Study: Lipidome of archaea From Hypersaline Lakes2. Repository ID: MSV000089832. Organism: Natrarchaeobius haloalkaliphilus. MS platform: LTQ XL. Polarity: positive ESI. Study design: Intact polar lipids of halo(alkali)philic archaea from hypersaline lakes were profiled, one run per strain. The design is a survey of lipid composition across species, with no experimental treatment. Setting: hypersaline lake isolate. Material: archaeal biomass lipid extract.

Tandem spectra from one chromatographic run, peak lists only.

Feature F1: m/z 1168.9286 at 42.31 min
(1151.864 9999) (1149.767 8363) (1151.049 5727) (1152.875 5712) (573.433 823) (397.255 768) (353.399 751) (529.345 737) (485.385 726) (385.431 656)
(1031.750 654) (265.240 646) (899.603 585) (441.317 555) (1153.990 542) (341.193 494) (1032.930 487) (617.354 459)

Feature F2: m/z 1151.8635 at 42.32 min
(617.562 9999) (353.382 9911) (899.960 8827) (485.323 8691) (793.656 7812) (749.517 6552) (397.362 6352) (529.503 5458) (899.281 5248) (929.702 4772)
(605.404 4724) (385.236 4548) (1133.725 4470) (781.457 4118) (811.528 4052) (755.591 3999) (1105.789 3928) (750.566 3859)

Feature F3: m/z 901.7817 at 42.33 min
(883.612 9999) (869.659 4272) (884.657 4245) (248.999 2291) (870.749 1993) (733.734 214)

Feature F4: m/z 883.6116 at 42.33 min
(249.163 9999) (529.306 8105) (585.395 7582) (337.368 3921) (603.495 3093) (231.077 2145) (530.366 1435) (586.479 1432) (449.423 1208) (357.427 939)
(217.117 856) (338.385 835) (604.612 632) (435.327 516) (571.349 464) (355.169 444) (491.529 339) (250.142 330)

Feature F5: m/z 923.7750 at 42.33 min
(271.015 9999) (643.512 9030) (642.490 8451) (891.737 8040) (755.800 7058) (641.495 6419) (363.199 5823) (675.766 4871) (892.789 4121) (905.813 3859)
(811.802 3803) (756.759 2860) (644.445 2808) (676.770 2405) (921.809 2380) (906.843 2185) (457.417 2182) (812.777 1952)

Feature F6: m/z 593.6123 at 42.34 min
(585.158 9999) (584.175 7973) (458.835 1622) (586.212 720) (273.831 446) (377.984 396) (563.289 358) (575.577 348) (450.540 340) (251.735 319)
(229.777 312) (356.098 311) (295.877 309) (399.865 301) (317.807 259) (541.310 234) (177.204 222)

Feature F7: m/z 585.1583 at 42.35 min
(458.823 9999) (251.738 3061) (221.197 2304) (177.109 2096) (356.039 2047) (229.741 1977) (273.705 1733) (562.035 1406) (133.175 1288) (376.727 1150)
(243.276 1129) (341.144 1028) (295.750 1004) (353.321 947) (541.059 942) (355.021 907) (265.307 865) (540.256 843)

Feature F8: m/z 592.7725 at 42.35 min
(584.179 9999) (585.148 7094) (459.047 4670) (251.800 756) (355.979 611) (541.008 581) (378.051 574) (563.167 559) (450.344 541) (399.718 424)
(576.221 418) (221.272 360) (460.066 359) (575.442 324) (177.166 322) (385.432 311) (133.156 303) (339.691 300)

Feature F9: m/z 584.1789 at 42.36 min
(458.968 9999) (229.817 1899) (562.071 1147) (273.778 1082) (177.208 997) (540.281 929) (133.136 717) (355.857 654) (354.951 648) (265.131 638)
(376.859 621) (541.097 611) (377.697 570) (309.270 521) (333.799 501) (562.994 489) (383.271 488) (399.759 453)

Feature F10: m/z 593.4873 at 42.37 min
(584.209 9999) (585.033 7284) (585.647 3027) (459.084 2558) (459.966 557) (295.799 457) (541.099 453) (273.947 429) (356.119 421) (251.839 385)
(378.066 383) (575.224 316) (221.244 298) (399.753 268) (229.819 266) (133.166 251) (576.309 251) (563.393 248)

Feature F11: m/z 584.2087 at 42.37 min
(458.998 9999) (450.293 2749) (221.169 1352) (251.742 1047) (199.203 966) (133.161 913) (207.787 892) (450.972 854) (376.887 847) (540.117 765)
(265.126 716) (355.796 708) (177.190 651) (562.206 619) (354.758 582) (377.845 507) (385.442 469) (420.792 468)

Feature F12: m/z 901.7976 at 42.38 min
(883.576 9999) (869.673 4333) (884.653 4148) (249.200 2287) (870.686 1853) (733.610 295) (230.979 265) (881.734 212)

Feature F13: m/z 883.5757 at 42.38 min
(249.057 9999) (529.393 8197) (585.485 6396) (603.416 1980) (231.111 1863) (530.330 1642) (449.414 1218) (586.534 1083) (319.323 765) (604.508 712)
(217.103 602) (435.391 571) (338.377 533) (250.099 503) (355.265 351) (571.440 349) (653.952 270) (491.601 222)

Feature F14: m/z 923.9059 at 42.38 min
(271.047 9999) (891.763 8461) (643.410 7850) (755.751 7056) (675.774 4433) (905.825 4120) (811.757 3492) (892.822 3428) (642.466 2997) (756.724 2592)
(644.437 2245) (812.798 2220) (676.935 2206) (906.778 2166) (457.452 2134) (921.738 1928) (641.561 1666) (289.096 1373)

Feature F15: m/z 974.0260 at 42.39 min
(953.793 9999) (954.740 5512) (939.771 4472) (940.767 2466) (249.063 2251) (955.750 1865) (941.761 826) (231.065 355) (838.946 260) (803.806 250)

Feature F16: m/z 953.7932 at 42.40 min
(249.082 9999) (585.482 4526) (599.560 2805) (529.454 2717) (231.064 1742) (655.534 1662) (673.416 1149) (603.434 937) (674.588 715) (217.099 648)
(656.618 640) (530.499 450) (519.414 417) (586.575 400) (571.484 330) (723.558 316) (250.156 290) (355.121 282)

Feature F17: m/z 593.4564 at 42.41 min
(584.798 9999) (583.937 7904) (459.043 2793) (585.661 2127) (273.797 570) (460.086 431) (295.777 417) (575.648 377) (541.216 359) (576.627 345)
(450.460 333) (221.224 318) (377.951 300) (317.915 280) (400.151 275) (177.128 234) (355.777 211)

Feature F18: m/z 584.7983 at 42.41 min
(459.012 9999) (221.260 1977) (450.403 1799) (251.737 1747) (273.847 1466) (451.089 1251) (355.011 1126) (177.192 1002) (399.009 915) (133.144 867)
(561.995 851) (376.842 793) (356.083 691) (309.316 673) (563.014 647) (207.790 631) (265.255 603) (540.881 590)

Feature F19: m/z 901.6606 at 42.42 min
(883.687 9999) (869.804 4170) (884.638 3813) (249.108 1990) (870.700 1443) (733.659 322) (869.147 267) (231.082 212)

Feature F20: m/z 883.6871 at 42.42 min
(249.171 9999) (529.374 5859) (585.417 4919) (230.993 1815) (603.567 1734) (449.385 1182) (586.536 908) (530.469 852) (217.205 664) (435.421 413)
(604.510 388) (571.441 292) (179.178 281) (235.224 258) (175.006 243) (250.118 235) (852.818 201)

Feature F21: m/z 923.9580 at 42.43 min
(271.044 9999) (755.680 8284) (891.745 8067) (643.436 7839) (675.805 5281) (905.808 4095) (892.758 4059) (756.739 3396) (811.687 3396) (921.762 2564)
(906.766 2533) (676.894 2298) (642.433 2081) (457.424 1921) (812.781 1871) (644.428 1748) (363.249 1505) (289.086 1363)

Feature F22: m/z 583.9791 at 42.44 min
(458.824 9999) (450.282 2885) (459.505 2253) (562.225 1387) (221.200 1350) (354.927 1294) (295.716 1237) (133.170 1106) (450.929 929) (177.083 782)
(376.731 780) (564.571 754) (540.219 743) (398.846 665) (207.804 615) (243.234 597) (339.068 474) (199.184 449)

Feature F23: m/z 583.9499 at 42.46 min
(458.972 9999) (450.468 3698) (221.110 2098) (251.794 1576) (273.856 1263) (376.987 1200) (133.104 1117) (562.100 934) (398.753 873) (564.478 851)
(243.305 843) (339.160 823) (265.053 780) (354.939 696) (540.051 682) (317.785 600) (383.167 582) (414.819 572)

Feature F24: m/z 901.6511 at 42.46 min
(883.642 9999) (869.677 4753) (884.664 4331) (249.023 2197) (870.741 2051) (733.695 306)

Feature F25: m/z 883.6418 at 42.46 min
(249.155 9999) (529.377 7333) (585.432 6816) (603.391 2944) (231.043 1545) (586.553 912) (530.343 836) (449.317 717) (571.433 616) (216.993 552)
(357.363 506) (250.181 460) (435.319 450) (653.662 252) (339.392 213) (882.106 212) (635.578 207) (604.465 206)

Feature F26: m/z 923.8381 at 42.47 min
(271.062 9999) (642.490 8364) (891.765 7634) (755.734 6360) (643.446 6178) (641.490 5778) (363.234 4734) (905.855 4595) (675.783 4539) (811.761 3797)
(892.789 3624) (756.704 3321) (906.799 2441) (644.456 2243) (812.729 2047) (676.818 2026) (457.419 1915) (289.017 1497)

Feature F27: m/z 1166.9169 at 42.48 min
(1149.660 9999) (1150.789 5424) (1151.799 2102) (353.367 567) (309.188 498) (573.470 459) (441.368 445) (529.302 438) (265.206 401) (397.302 370)
(1031.588 368) (899.547 365) (383.274 324) (661.244 309) (617.400 304) (485.457 298) (1105.721 276) (618.499 268)

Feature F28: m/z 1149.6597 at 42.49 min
(899.555 9999) (617.381 8183) (339.359 7055) (529.235 7040) (309.320 7006) (397.295 6596) (1105.748 6147) (1062.813 5317) (929.891 5180) (885.665 4936)
(383.253 4780) (798.144 4475) (573.576 4470) (380.995 4209) (441.356 3984) (427.271 3803) (1062.091 3178) (327.013 3086)

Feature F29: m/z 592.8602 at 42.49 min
(583.994 9999) (584.724 8539) (459.070 4099) (585.625 1020) (295.786 592) (450.187 452) (355.043 442) (540.230 406) (562.220 377) (221.262 376)
(133.107 374) (377.709 370) (460.042 324) (575.203 314) (339.991 305) (576.209 303) (229.764 300) (376.869 285)

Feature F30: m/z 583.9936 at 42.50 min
(459.006 9999) (450.389 2600) (229.752 1788) (221.181 1529) (251.749 1327) (540.148 965) (273.726 890) (376.836 804) (383.256 762) (562.109 694)
(353.263 609) (177.144 584) (354.811 532) (339.310 507) (199.170 424) (564.433 423) (295.724 421) (451.016 397)

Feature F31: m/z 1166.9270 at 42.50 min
(1149.785 9999) (1150.801 5781) (1151.809 1234) (397.357 575) (529.439 496) (485.331 455) (573.470 449) (309.361 442) (353.267 391) (617.372 370)
(1031.659 363) (441.366 361) (383.362 350) (339.310 313) (661.607 299) (899.666 297) (749.458 290) (705.672 227)

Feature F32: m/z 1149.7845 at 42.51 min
(1105.819 9999) (1061.655 6528) (397.431 5117) (529.361 5029) (900.733 4621) (339.331 3747) (1062.732 3742) (383.414 3403) (485.497 3078) (559.359 2988)
(647.725 2981) (573.263 2934) (309.359 2614) (441.297 2263) (427.197 2181) (899.593 2157) (823.199 2110) (353.361 2059)

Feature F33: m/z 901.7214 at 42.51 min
(883.615 9999) (869.669 4660) (884.627 4218) (249.096 2281) (870.678 1793) (733.726 248) (231.088 239)

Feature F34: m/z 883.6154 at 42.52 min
(249.050 9999) (529.396 6474) (585.345 5058) (603.391 2314) (231.077 1770) (586.475 1711) (530.423 987) (449.510 886) (653.412 689) (435.395 614)
(216.872 567) (571.371 539) (604.322 368) (339.359 362) (250.177 328) (193.121 275) (654.428 241) (635.273 224)

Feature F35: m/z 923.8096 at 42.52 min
(271.107 9999) (891.764 8869) (642.472 8164) (755.772 6966) (643.521 6089) (641.483 5899) (675.767 4706) (363.119 4557) (811.824 4403) (905.794 4084)
(892.827 3682) (756.764 3126) (644.470 2651) (676.721 2531) (812.852 2337) (906.780 2335) (457.440 2064) (289.061 1604)

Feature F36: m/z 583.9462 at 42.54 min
(458.919 9999) (450.551 3166) (354.724 1263) (221.156 1203) (540.197 1109) (376.903 940) (564.356 902) (383.405 864) (133.140 828) (295.703 788)
(207.788 730) (399.016 695) (243.217 654) (265.172 619) (459.962 602) (199.165 598) (405.975 570) (561.853 567)

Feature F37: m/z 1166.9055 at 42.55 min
(1149.761 9999) (1150.832 4887) (1151.873 1134) (309.240 569) (353.352 500) (529.492 457) (383.405 433) (899.676 413) (485.406 386) (339.394 383)
(573.475 363) (661.447 344) (265.199 342) (397.362 317) (1105.727 308) (441.359 287) (617.522 242) (749.707 219)

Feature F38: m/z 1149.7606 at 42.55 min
(383.413 9999) (1062.039 9730) (529.260 8276) (397.242 8222) (339.392 7553) (899.634 7524) (265.264 7353) (485.412 7245) (353.365 6679) (647.990 6572)
(337.306 6518) (705.701 5751) (1106.849 5522) (309.156 5512) (929.630 5493) (617.385 4836) (709.599 4724) (900.539 4511)

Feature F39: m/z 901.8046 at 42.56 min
(883.648 9999) (869.756 4631) (884.669 4453) (249.060 2293) (870.696 1969) (231.019 259) (733.727 255)

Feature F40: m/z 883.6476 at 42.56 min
(249.019 9999) (529.318 8036) (585.375 5683) (337.380 3762) (603.377 2004) (530.348 1709) (231.036 1638) (586.435 1220) (449.399 1043) (357.183 1011)
(217.149 757) (653.626 720) (604.458 641) (250.203 600) (435.452 556) (571.388 431) (355.275 329) (846.935 224)

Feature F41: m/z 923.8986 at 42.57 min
(270.997 9999) (891.783 8504) (755.815 7537) (643.490 5925) (905.841 4579) (811.809 4285) (675.719 4271) (756.776 3581) (892.784 3514) (642.479 3439)
(676.760 2600) (906.780 2397) (921.678 2259) (363.081 2245) (812.791 2003) (457.390 1994) (644.542 1762) (641.429 1540)

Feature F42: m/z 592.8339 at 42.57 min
(584.201 9999) (459.084 2207) (585.185 1637) (273.843 434) (460.110 348) (450.510 344) (251.879 315) (295.781 289) (575.678 276) (540.758 220)
(356.036 218)

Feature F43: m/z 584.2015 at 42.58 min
(459.077 9999) (450.431 2448) (221.236 1158) (562.205 1016) (377.104 1008) (539.934 922) (177.170 751) (317.672 699) (354.847 581) (133.080 535)
(383.280 529) (265.152 488) (243.226 452) (564.356 382) (355.735 366) (398.765 332) (540.634 291) (421.020 259)

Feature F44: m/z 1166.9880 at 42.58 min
(1149.829 9999) (1150.834 5322) (1151.847 1892) (397.300 621) (383.189 530) (353.291 496) (309.356 423) (485.361 406) (529.341 404) (265.206 358)
(617.431 341) (661.467 338) (573.447 329) (441.363 319) (899.706 295) (339.294 260) (793.631 206) (1105.579 202)

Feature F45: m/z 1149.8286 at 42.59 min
(749.536 9999) (1105.701 8359) (899.767 8256) (617.362 8080) (1017.873 7187) (339.419 6332) (383.146 6039) (573.440 5800) (485.249 4948) (353.197 4907)
(265.185 4807) (691.419 4570) (397.265 4267) (309.217 4074) (1084.937 4045) (426.194 3513) (911.616 3381) (441.142 3042)

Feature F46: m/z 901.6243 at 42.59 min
(883.597 9999) (869.616 4648) (884.625 3894) (249.070 2180) (870.774 1966) (733.774 309) (231.112 236)

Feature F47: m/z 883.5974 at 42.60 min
(249.054 9999) (529.357 8398) (585.509 4604) (337.359 3584) (603.369 2502) (231.052 2003) (530.422 1067) (449.450 917) (435.471 900) (586.469 808)
(319.394 745) (571.455 590) (216.929 546) (604.566 474) (653.704 345) (491.472 274) (339.392 267) (450.517 222)

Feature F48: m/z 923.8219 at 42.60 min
(270.981 9999) (891.745 8040) (755.808 7954) (675.739 5224) (643.511 5095) (811.882 4039) (892.812 3918) (905.858 3877) (756.725 3665) (642.506 3570)
(457.451 2215) (676.753 2124) (906.785 1985) (641.413 1956) (363.122 1687) (644.535 1686) (921.971 1600) (812.809 1595)

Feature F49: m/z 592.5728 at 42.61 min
(584.112 9999) (459.036 2590) (585.146 1024) (398.988 392) (251.745 368) (377.090 361) (273.738 361) (575.615 345) (450.495 294) (295.736 288)
(460.032 279) (540.211 268) (562.236 257) (317.851 223) (420.916 202)

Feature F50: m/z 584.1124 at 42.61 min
(458.989 9999) (450.519 3008) (251.806 1860) (540.205 1379) (221.125 983) (562.232 968) (354.771 936) (177.204 890) (133.079 785) (398.771 720)
(265.257 601) (383.459 584) (295.679 548) (376.754 520) (207.763 459) (339.199 447) (420.733 431) (317.840 420)

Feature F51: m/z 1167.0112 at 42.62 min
(1149.710 9999) (1150.800 6269) (1151.838 1672) (441.196 676) (397.391 589) (353.357 538) (339.414 508) (265.248 421) (573.339 420) (485.424 414)
(309.152 411) (899.605 401) (617.454 363) (529.513 330) (661.423 327) (1061.644 311) (1105.632 269) (383.459 263)

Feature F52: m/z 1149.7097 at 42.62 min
(617.452 9999) (383.429 9853) (899.667 9608) (309.316 9589) (1061.411 8881) (485.220 8446) (441.348 7939) (1105.788 7411) (661.533 6967) (705.999 6923)
(311.089 6650) (599.448 5844) (397.382 5136) (283.339 4973) (1062.590 4846) (749.128 4782) (603.384 4509) (797.100 4362)

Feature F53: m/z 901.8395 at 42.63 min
(883.701 9999) (869.724 4414) (884.708 4367) (249.069 2129) (870.736 1752) (733.699 340) (231.094 281)

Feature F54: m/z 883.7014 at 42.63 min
(248.992 9999) (529.349 7133) (585.386 6415) (603.442 1782) (530.470 1593) (231.086 1548) (586.402 1385) (449.502 977) (604.498 677) (653.596 665)
(357.383 637) (435.455 559) (571.498 450) (217.081 450) (281.342 312) (491.392 303) (436.333 258) (866.574 218)

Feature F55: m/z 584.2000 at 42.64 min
(459.059 9999) (450.336 2093) (251.781 1642) (229.779 1548) (177.205 1260) (221.197 1246) (450.949 1112) (460.034 1102) (354.914 1068) (398.921 982)
(133.151 909) (562.252 894) (199.211 843) (376.894 743) (539.964 728) (243.216 612) (265.089 604) (353.235 532)

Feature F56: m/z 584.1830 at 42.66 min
(459.032 9999) (450.436 2895) (273.764 1240) (376.992 1202) (354.974 1147) (540.106 1054) (177.195 999) (243.209 856) (339.307 807) (460.030 684)
(564.341 545) (265.230 543) (398.804 537) (353.234 527) (561.902 512) (420.650 456) (295.692 446) (383.255 436)

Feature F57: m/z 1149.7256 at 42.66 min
(529.543 9999) (899.751 7221) (353.137 6176) (900.609 4899) (309.375 4436) (929.847 4426) (485.307 4126) (705.470 3974) (617.305 3889) (397.240 3767)
(1017.991 3630) (1105.816 3454) (1106.944 3244) (841.677 3125) (383.368 3122) (647.448 3029) (1061.716 2854) (665.621 2798)

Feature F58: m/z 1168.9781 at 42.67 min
(1149.858 9999) (1150.870 5219) (1151.831 2220) (1152.805 539) (441.381 379) (485.369 372) (265.072 367) (383.356 357) (353.221 333) (397.310 331)
(529.376 328) (309.296 321) (573.526 298) (1105.753 286) (617.463 282) (899.805 275) (1061.722 208)

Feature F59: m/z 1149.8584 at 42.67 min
(1105.760 9999) (1061.811 9687) (617.509 9389) (899.634 8114) (339.222 5922) (529.409 5541) (265.228 5214) (1062.961 5112) (705.484 5092) (397.372 4995)
(573.265 4924) (485.457 4797) (383.278 4729) (353.197 4633) (661.376 4355) (441.296 3991) (603.181 3913) (486.399 3735)

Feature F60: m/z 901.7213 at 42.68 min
(883.638 9999) (869.713 4484) (884.690 4106) (249.041 2180) (870.713 1819) (733.720 272) (231.066 260) (603.344 202)

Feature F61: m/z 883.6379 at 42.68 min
(249.060 9999) (529.340 8485) (585.324 5073) (337.409 4272) (231.017 1985) (603.412 1806) (586.483 1560) (217.147 986) (530.267 969) (357.280 844)
(449.498 724) (435.375 454) (571.279 438) (355.188 338) (250.074 305) (491.444 258) (358.402 258) (373.335 253)

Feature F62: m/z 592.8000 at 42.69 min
(583.992 9999) (584.657 5561) (458.826 1766) (459.555 1481) (251.899 492) (399.060 464) (273.759 417) (585.582 396) (540.120 370) (450.243 351)
(421.043 343) (562.242 314) (376.911 312) (229.836 289) (317.928 277) (354.978 275) (575.425 266) (221.106 239)

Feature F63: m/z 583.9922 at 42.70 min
(458.895 9999) (450.482 3637) (459.520 2925) (221.250 1743) (273.773 1653) (243.295 1108) (177.207 977) (354.761 958) (562.077 940) (376.829 906)
(199.159 885) (540.009 876) (295.693 859) (540.739 794) (265.232 687) (383.440 630) (564.398 559) (436.973 536)

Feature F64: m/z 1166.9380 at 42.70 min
(1149.706 9999) (1150.782 5507) (1151.839 1033) (309.202 583) (573.374 548) (485.476 500) (353.148 490) (383.404 471) (397.419 414) (441.406 384)
(899.666 379) (1105.701 357) (617.395 355) (661.534 330) (339.384 327) (265.291 327) (705.315 319) (529.429 215)

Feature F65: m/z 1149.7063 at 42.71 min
(899.825 9999) (1105.739 9189) (441.360 8007) (617.458 7089) (485.283 6489) (353.150 6376) (397.353 6049) (529.141 6005) (1061.838 5742) (1125.625 5414)
(265.329 5234) (573.604 5200) (339.376 4851) (885.623 4746) (797.569 4011) (1043.654 3850) (705.701 3789) (735.356 3623)

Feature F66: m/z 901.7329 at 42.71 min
(883.715 9999) (869.706 4453) (884.690 4128) (249.034 2143) (870.751 1804) (733.636 284) (231.121 213)

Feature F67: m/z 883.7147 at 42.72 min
(249.008 9999) (529.405 9472) (585.459 6601) (337.370 3686) (530.478 2168) (603.343 2127) (231.109 1891) (586.456 1239) (449.394 1039) (435.367 681)
(571.556 676) (357.413 555) (217.138 518) (604.453 429) (358.387 342) (339.402 329) (653.712 279) (250.109 228)

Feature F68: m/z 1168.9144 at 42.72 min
(1149.813 9999) (1150.841 5419) (1151.821 1940) (353.279 460) (1152.721 437) (339.217 400) (383.176 384) (397.308 383) (529.415 380) (309.347 368)
(899.642 355) (485.247 340) (617.264 331) (265.232 326) (661.498 292) (441.394 291) (1061.826 252) (1105.691 227)

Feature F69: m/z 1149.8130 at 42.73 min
(617.555 9999) (485.441 8993) (1105.703 8769) (899.666 7446) (705.228 6840) (573.277 6655) (309.239 6650) (383.366 6474) (823.420 6298) (1061.800 5981)
(529.473 5590) (647.401 5141) (1062.593 4882) (780.295 4855) (441.337 4846) (749.774 4606) (337.406 4035) (353.430 3669)

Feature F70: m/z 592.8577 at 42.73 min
(584.045 9999) (584.677 5224) (459.097 2534) (398.952 426) (540.157 327) (460.037 325) (575.262 311) (562.245 303) (339.385 287) (450.315 280)
(585.705 273) (317.788 260) (354.995 258) (229.770 221) (376.751 218)

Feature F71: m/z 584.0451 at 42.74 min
(459.002 9999) (450.539 3222) (251.787 1997) (229.752 1777) (221.199 1271) (273.730 1226) (354.745 1061) (561.928 936) (243.291 768) (376.762 762)
(177.115 757) (199.140 718) (564.444 596) (539.863 515) (399.027 507) (562.688 466) (540.545 457) (309.170 442)

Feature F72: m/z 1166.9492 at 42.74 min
(1149.727 9999) (1150.837 5361) (1151.870 1246) (397.310 594) (383.304 506) (353.235 453) (899.699 438) (441.391 417) (705.481 390) (339.320 365)
(309.214 311) (573.321 307) (1061.781 285) (1105.698 267) (485.381 265) (529.508 257) (617.299 225)

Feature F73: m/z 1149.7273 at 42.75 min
(1105.649 9999) (1061.735 8036) (529.477 5610) (573.522 4499) (441.352 4294) (353.230 4087) (749.292 4055) (397.255 3899) (899.711 3757) (485.304 3745)
(735.408 3203) (383.204 3100) (823.677 2920) (705.593 2903) (309.331 2893) (1044.832 2807) (1017.802 2646) (841.635 1960)

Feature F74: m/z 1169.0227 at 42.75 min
(1149.799 9999) (1150.799 5986) (1151.842 2273) (1152.913 454) (353.295 436) (397.239 422) (383.368 417) (339.363 409) (265.184 366) (573.420 361)
(529.360 361) (309.214 344) (441.345 342) (899.745 326) (485.417 310) (661.434 276) (617.406 230) (735.458 222)
